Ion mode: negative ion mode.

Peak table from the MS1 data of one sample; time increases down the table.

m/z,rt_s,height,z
340.850,357,1.8e1,-
533.697,357,1.4e1,-
342.844,358,2.0e1,-
392.801,358,1.8e1,-
677.906,359,3.1e1,-
482.699,359,2.4e1,-
163.879,359,1.5e1,-
297.792,359,1.0e1,-
344.857,360,3.0e1,-
184.884,360,1.6e1,-
200.883,360,1.4e1,-
444.680,361,1.9e1,-
115.917,361,1.5e1,-
188.880,363,1.9e1,-
216.821,363,1.6e1,-
140.895,364,2.8e1,-
187.887,364,1.4e1,-
116.925,365,2.9e1,-
494.711,365,2.8e1,-
244.848,365,2.5e1,-
445.666,365,1.4e1,-
234.864,365,1.3e1,-
538.683,365,1.2e1,-
246.854,366,1.9e1,-
342.853,366,1.9e1,-
362.709,367,3.1e1,-
416.751,367,1.6e1,-
246.933,368,2.2e1,-
309.782,368,2.1e1,-
322.740,369,1.9e1,-
453.657,370,1.2e1,-
299.781,371,3.0e1,-
137.004,371,2.3e1,-
174.859,371,1.7e1,-
234.869,371,1.5e1,-
486.718,371,9.4e0,-
260.816,372,1.6e1,-
250.934,373,3.2e1,-
144.894,373,3.1e1,-
259.817,373,1.2e1,-
200.889,373,9.6e0,-
166.881,374,1.7e1,-
525.669,374,1.3e1,-
519.301,375,3.0e1,-
220.825,375,2.9e1,-
361.720,375,2.4e1,-
238.861,375,2.1e1,-
256.829,375,2.1e1,-
414.733,375,1.3e1,-
558.642,375,1.2e1,-
296.788,376,3.0e1,-
217.822,376,2.4e1,-
444.672,376,2.0e1,-
214.824,376,1.6e1,-
358.713,376,1.4e1,-
436.683,376,1.0e1,-
588.586,378,1.6e1,-
324.753,378,1.2e1,-
222.821,379,2.7e1,-
142.892,379,2.5e1,-
758.474,379,9.1e0,-
357.709,381,1.2e1,-
206.868,381,1.0e1,-
643.099,382,2.6e1,-
246.851,382,2.3e1,-
222.826,382,2.2e1,-
296.864,382,9.3e0,-
166.892,383,1.6e1,-
239.867,384,1.9e1,-
262.810,384,1.8e1,-
174.860,384,1.3e1,-
246.929,385,2.7e1,-
184.883,385,1.9e1,-
529.698,386,3.4e1,-
531.699,386,2.6e1,-
102.931,386,2.1e1,-
442.680,386,2.1e1,-
359.707,386,2.0e1,-
219.825,386,1.5e1,-
190.882,387,3.2e1,-
312.774,387,2.1e1,-
360.717,387,2.1e1,-
401.796,387,1.9e1,-
378.700,387,1.6e1,-
140.894,389,2.6e1,-
309.775,389,2.1e1,-
234.868,389,1.5e1,-
217.871,389,1.1e1,-
256.819,390,2.0e1,-
214.821,390,1.7e1,-
527.701,390,1.5e1,-
640.593,391,2.1e1,-
192.883,391,1.7e1,-
488.766,391,1.3e1,-
503.742,391,1.2e1,-
299.777,392,2.9e1,-
216.819,392,2.1e1,-
401.804,392,1.9e1,-
187.882,392,1.7e1,-
319.750,392,1.5e1,-
100.930,392,1.1e1,-
101.964,393,1.7e1,-
184.888,393,1.5e1,-
356.720,393,1.3e1,-
348.820,393,1.3e1,-
603.320,393,1.0e1,-
377.702,394,1.4e1,-
180.854,395,1.6e1,-
360.704,396,2.4e1,-
405.690,396,9.3e0,-
142.893,397,2.3e1,-
603.334,397,1.3e1,-
220.822,398,2.9e1,-
140.896,398,2.8e1,-
503.595,398,1.2e1,-
437.663,398,9.2e0,-
429.791,399,2.4e1,-
483.724,399,1.2e1,-
140.893,400,3.1e1,-
148.898,400,2.9e1,-
248.933,400,2.7e1,-
418.777,400,2.6e1,-
246.848,400,2.1e1,-
638.591,400,1.5e1,-
163.886,401,2.1e1,-
599.576,401,1.1e1,-
102.933,402,2.4e1,-
406.698,402,1.4e1,-
104.927,403,1.0e1,-
206.866,404,1.4e1,-
189.884,404,1.3e1,-
653.631,404,1.1e1,-
594.559,404,9.3e0,-
360.715,405,3.0e1,-
142.892,405,2.8e1,-
202.887,405,2.5e1,-
218.820,405,2.3e1,-
533.717,405,1.5e1,-
217.824,406,1.9e1,-
238.861,407,2.6e1,-
222.822,407,1.9e1,-
434.758,407,1.0e1,-
556.628,407,9.1e0,-
143.891,409,2.8e1,-
340.846,409,2.5e1,-
322.744,409,2.5e1,-
342.843,410,2.8e1,-
137.003,410,2.0e1,-
245.808,410,1.2e1,-
418.785,411,2.0e1,-
430.788,411,1.2e1,-
271.860,411,1.0e1,-
246.928,412,2.9e1,-
242.852,412,2.9e1,-
200.887,412,1.4e1,-
594.622,412,1.2e1,-
502.602,412,1.1e1,-
575.562,412,9.1e0,-
429.797,413,2.6e1,-
244.856,413,2.4e1,-
450.674,413,2.3e1,-
246.851,413,1.9e1,-
319.750,413,1.6e1,-
420.782,413,1.5e1,-
451.673,413,1.2e1,-
224.818,413,9.5e0,-
270.858,414,3.0e1,-
148.893,414,1.9e1,-
627.638,414,1.4e1,-
447.679,415,2.1e1,-
234.870,415,1.5e1,-
189.880,415,1.3e1,-
505.607,415,1.1e1,-
316.862,416,1.4e1,-
449.671,417,1.8e1,-
258.820,417,1.6e1,-
102.965,417,1.1e1,-
408.701,417,1.1e1,-
497.717,417,9.1e0,-
317.769,417,9.1e0,-
238.864,418,1.8e1,-
202.888,419,2.1e1,-
434.674,419,1.6e1,-
296.788,420,2.9e1,-
361.710,420,1.9e1,-
540.695,420,1.0e1,-
380.764,420,8.4e0,-
429.785,421,2.7e1,-
259.811,421,1.4e1,-
192.885,422,1.5e1,-
342.841,423,1.8e1,-
505.612,423,1.1e1,-
189.885,423,1.0e1,-
137.002,424,2.0e1,-
509.596,424,1.3e1,-
293.750,424,1.2e1,-
104.926,424,1.2e1,-
312.780,425,1.8e1,-
585.582,425,1.6e1,-
247.932,425,1.5e1,-
236.861,425,1.4e1,-
402.701,425,9.1e0,-
475.656,425,9.1e0,-
450.658,426,1.7e1,-
102.930,428,2.2e1,-
515.619,428,1.4e1,-
237.864,429,1.8e1,-
340.847,430,3.2e1,-
301.776,430,3.2e1,-
262.817,430,2.1e1,-
644.631,430,1.5e1,-
628.642,430,1.2e1,-
134.889,430,6.1e0,-
148.899,431,3.2e1,-
243.854,431,1.6e1,-
497.677,431,1.1e1,-
145.894,432,2.6e1,-
533.711,432,2.3e1,-
316.860,432,1.7e1,-
445.668,432,1.6e1,-
294.793,432,1.3e1,-
186.877,432,1.0e1,-
248.932,433,2.7e1,-
529.694,433,2.7e1,-
256.815,433,2.2e1,-
482.729,433,1.5e1,-
503.601,433,9.1e0,-
320.745,434,3.0e1,-
401.805,434,1.8e1,-
294.799,434,1.6e1,-
234.856,434,1.1e1,-
248.935,435,2.5e1,-
401.797,435,2.2e1,-
632.570,435,1.7e1,-
356.718,435,1.6e1,-
703.494,435,6.2e0,-
187.884,436,2.1e1,-
342.845,436,1.8e1,-
219.822,436,1.7e1,-
319.760,436,1.6e1,-
402.700,436,1.2e1,-
190.884,437,2.9e1,-
418.776,437,2.7e1,-
363.716,437,2.3e1,-
457.772,437,2.1e1,-
102.932,438,2.4e1,-
200.885,438,1.6e1,-
436.661,438,1.3e1,-
429.793,439,2.9e1,-
250.938,439,2.6e1,-
299.781,439,2.6e1,-
360.724,439,2.4e1,-
202.888,439,2.2e1,-
375.707,439,1.6e1,-
297.805,439,1.4e1,-
174.856,440,1.9e1,-
100.929,440,1.7e1,-
554.651,440,1.5e1,-
206.868,440,1.2e1,-
244.850,441,2.8e1,-
246.931,441,2.3e1,-
488.782,441,1.3e1,-
707.326,441,9.1e0,-
146.932,442,1.7e1,-
366.718,443,3.1e1,-
393.099,443,2.0e1,-
412.742,443,9.3e0,-
450.669,444,1.6e1,-
591.584,444,1.3e1,-
270.858,445,3.4e1,-
200.889,445,2.0e1,-
184.886,445,1.9e1,-
446.672,445,1.5e1,-
685.514,445,8.1e0,-
640.593,446,1.0e1,-
363.709,447,2.5e1,-
439.675,447,1.4e1,-
362.708,448,2.4e1,-
187.885,448,1.7e1,-
214.827,448,1.6e1,-
262.813,449,1.9e1,-
390.791,449,1.6e1,-
420.782,449,1.3e1,-
186.886,449,1.1e1,-
140.898,450,2.8e1,-
368.730,451,1.3e1,-
240.863,452,3.2e1,-
298.787,452,2.8e1,-
250.936,452,2.5e1,-
320.746,452,2.5e1,-
319.750,452,1.9e1,-
342.840,452,1.7e1,-
175.868,452,1.1e1,-
142.892,453,2.6e1,-
246.931,453,2.5e1,-
202.892,453,2.5e1,-
444.675,454,2.0e1,-
581.575,454,1.2e1,-
429.786,455,3.1e1,-
744.493,455,1.4e1,-
402.684,455,1.3e1,-
243.807,455,1.2e1,-
364.716,456,2.6e1,-
529.690,456,2.5e1,-
557.646,456,1.5e1,-
190.883,457,2.7e1,-
296.788,457,2.0e1,-
375.708,457,1.3e1,-
101.964,457,1.2e1,-
676.539,457,1.0e1,-
163.886,458,2.1e1,-
234.867,458,1.5e1,-
427.789,458,7.1e0,-
246.853,459,1.7e1,-
261.814,459,1.3e1,-
117.925,460,1.0e1,-
202.887,461,2.8e1,-
362.721,461,2.7e1,-
366.708,461,1.5e1,-
342.848,462,2.7e1,-
429.795,462,2.6e1,-
318.752,462,2.2e1,-
435.661,462,8.4e0,-
202.892,463,2.5e1,-
174.859,463,2.1e1,-
238.861,463,2.1e1,-
100.927,463,1.4e1,-
303.774,464,3.4e1,-
148.898,464,3.1e1,-
250.935,464,2.4e1,-
298.781,464,2.3e1,-
531.713,464,2.0e1,-
348.822,464,1.4e1,-
136.888,465,1.5e1,-
174.891,465,1.5e1,-
222.816,465,1.1e1,-
218.819,466,2.1e1,-
166.887,467,1.8e1,-
146.931,467,1.7e1,-
309.772,468,2.1e1,-
246.930,468,2.1e1,-
324.747,468,1.6e1,-
204.881,468,1.5e1,-
493.718,468,9.2e0,-
137.004,469,2.4e1,-
529.690,469,2.1e1,-
364.705,469,2.0e1,-
298.791,470,2.9e1,-
236.861,470,1.4e1,-
259.820,471,2.4e1,-
320.741,471,2.1e1,-
177.854,471,6.1e0,-
190.885,472,2.4e1,-
145.894,472,2.3e1,-
492.717,473,2.6e1,-
187.880,473,2.4e1,-
184.882,473,1.8e1,-
104.925,473,8.2e0,-
190.924,473,8.1e0,-
140.895,474,3.3e1,-
242.855,474,2.6e1,-
217.826,474,1.9e1,-
216.821,474,1.5e1,-
320.751,475,2.2e1,-
238.859,475,2.0e1,-
316.752,475,1.9e1,-
163.882,475,1.9e1,-
314.743,475,1.2e1,-
102.931,476,2.5e1,-
148.898,476,2.4e1,-
247.932,476,1.4e1,-
200.884,477,2.3e1,-
174.862,479,1.7e1,-
204.878,479,1.3e1,-
190.882,480,2.3e1,-
216.827,480,1.8e1,-
117.924,480,1.6e1,-
214.824,480,1.5e1,-
439.676,480,1.1e1,-
243.854,481,1.4e1,-
647.625,481,1.4e1,-
123.966,481,8.1e0,-
401.788,482,2.0e1,-
475.796,482,7.9e0,-
246.848,484,2.9e1,-
217.821,484,1.6e1,-
646.604,484,1.2e1,-
270.854,485,2.9e1,-
174.855,485,2.1e1,-
243.811,485,1.6e1,-
536.688,485,1.5e1,-
234.868,485,1.4e1,-
102.962,486,1.0e1,-
190.881,487,2.7e1,-
222.820,487,2.0e1,-
250.938,487,1.9e1,-
100.931,487,1.6e1,-
494.713,488,2.5e1,-
442.679,488,1.5e1,-
344.839,489,2.9e1,-
